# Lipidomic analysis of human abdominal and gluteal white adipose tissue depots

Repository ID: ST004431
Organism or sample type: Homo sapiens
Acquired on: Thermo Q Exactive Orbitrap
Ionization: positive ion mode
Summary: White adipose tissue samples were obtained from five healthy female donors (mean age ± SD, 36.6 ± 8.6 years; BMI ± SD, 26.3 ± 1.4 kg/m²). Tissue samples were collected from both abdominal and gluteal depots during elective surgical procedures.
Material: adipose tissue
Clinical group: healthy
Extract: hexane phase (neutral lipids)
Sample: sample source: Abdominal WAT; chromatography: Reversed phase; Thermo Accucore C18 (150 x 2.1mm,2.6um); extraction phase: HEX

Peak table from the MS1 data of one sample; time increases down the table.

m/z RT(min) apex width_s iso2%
388.255 0.76 4.2e6 8 -
432.281 0.76 2.7e6 8 -
257.163 0.81 1.2e7 8 -
283.176 0.81 1.0e7 8 -
300.202 0.81 1.0e7 8 -
344.229 0.81 7.9e6 8 -
318.153 0.85 1.2e7 11 -
332.169 0.85 3.6e6 8 -
267.145 0.85 3.5e6 11 -
328.197 0.85 2.9e6 11 -
314.218 0.85 2.8e6 11 -
358.244 0.85 2.0e6 8 -
251.176 0.85 1.9e6 11 -
251.186 0.90 4.1e6 11 -
274.275 1.03 1.4e7 11 -
552.412 1.03 4.1e6 11 6
508.386 1.03 4.0e6 11 5
596.438 1.03 3.8e6 14 7
464.360 1.03 3.3e6 11 -
272.259 1.03 3.0e6 11 -
406.281 1.03 2.9e6 13 3
290.270 1.03 2.5e6 11 -
420.333 1.03 1.9e6 11 -
320.208 1.39 5.1e6 8 -
294.207 1.48 7.9e7 11 2
322.238 1.48 4.0e7 11 2
277.181 1.48 9.2e6 11 -
315.136 1.48 3.1e6 11 -
299.162 1.48 2.8e6 11 -
308.223 1.48 2.4e6 11 -
267.196 1.57 3.1e6 11 -
301.142 1.83 6.8e6 11 -
279.160 1.83 3.9e6 11 -
399.252 1.88 4.8e6 11 -
546.402 2.32 1.9e6 16 6
502.375 2.37 4.1e6 16 4
458.349 2.41 4.6e6 16 4
414.322 2.50 4.0e6 16 3
370.296 2.54 2.4e6 16 -
343.204 2.59 4.9e6 11 -
714.470 3.34 8.6e6 11 12
719.425 3.34 3.9e6 11 -
735.399 3.34 3.3e6 11 -
742.501 3.34 2.2e6 11 -
674.464 3.43 9.0e6 13 11
679.419 3.43 2.8e6 13 -
695.393 3.43 2.1e6 13 15
315.254 3.52 2.4e6 8 -
440.411 3.75 4.6e6 16 5
404.302 3.88 8.8e6 11 -
409.257 3.88 4.3e6 11 -
432.333 3.88 4.0e6 11 -
383.205 4.01 4.3e6 452 3
406.281 4.28 2.2e6 327 -
468.442 5.16 4.7e6 13 6
571.431 5.16 2.3e6 72 -
615.457 5.16 2.2e6 77 -
448.322 5.20 2.8e6 11 -
593.444 5.25 2.4e6 66 -
284.295 5.34 2.8e6 14 -
549.417 5.34 2.2e6 67 -
637.470 5.38 1.9e6 69 -
950.637 5.47 3.5e6 16 -
391.285 5.52 3.6e7 21 -
413.267 5.52 2.3e7 43 4
436.343 5.52 1.5e7 48 5
429.241 5.52 4.2e6 67 6
361.223 5.61 3.2e6 519 -
371.317 5.69 5.6e7 11 3
393.298 5.69 3.8e7 11 3
416.374 5.69 2.2e7 11 -
388.343 5.69 8.1e6 11 -
409.273 5.69 4.3e6 11 -
259.191 5.69 2.1e6 11 -
368.426 5.92 4.3e6 72 3
934.642 6.00 2.6e7 11 21
955.571 6.00 9.1e6 11 26
939.597 6.00 8.3e6 11 21
962.673 6.00 5.0e6 11 -
441.299 6.27 2.7e6 56 4
419.317 6.32 3.1e6 53 -
503.330 6.49 1.1e7 11 6
548.388 6.49 4.5e6 11 -
520.357 6.49 3.2e6 11 -
433.333 6.84 2.7e6 32 4
455.315 6.84 2.2e6 32 4
488.396 6.89 6.7e6 37 -
493.351 6.89 3.9e6 37 -
516.428 6.89 3.1e6 40 6
647.424 7.06 2.1e6 8 -
492.406 7.24 1.2e7 40 6
448.351 7.24 8.3e6 40 -
469.330 7.33 2.5e7 37 5
485.304 7.33 5.4e6 24 6
429.374 7.51 5.3e6 11 6
469.366 7.51 5.1e6 11 6
461.364 7.60 3.0e6 35 5
447.348 7.64 2.7e7 40 -
483.346 7.77 3.4e6 32 5
516.428 8.04 9.7e6 24 6
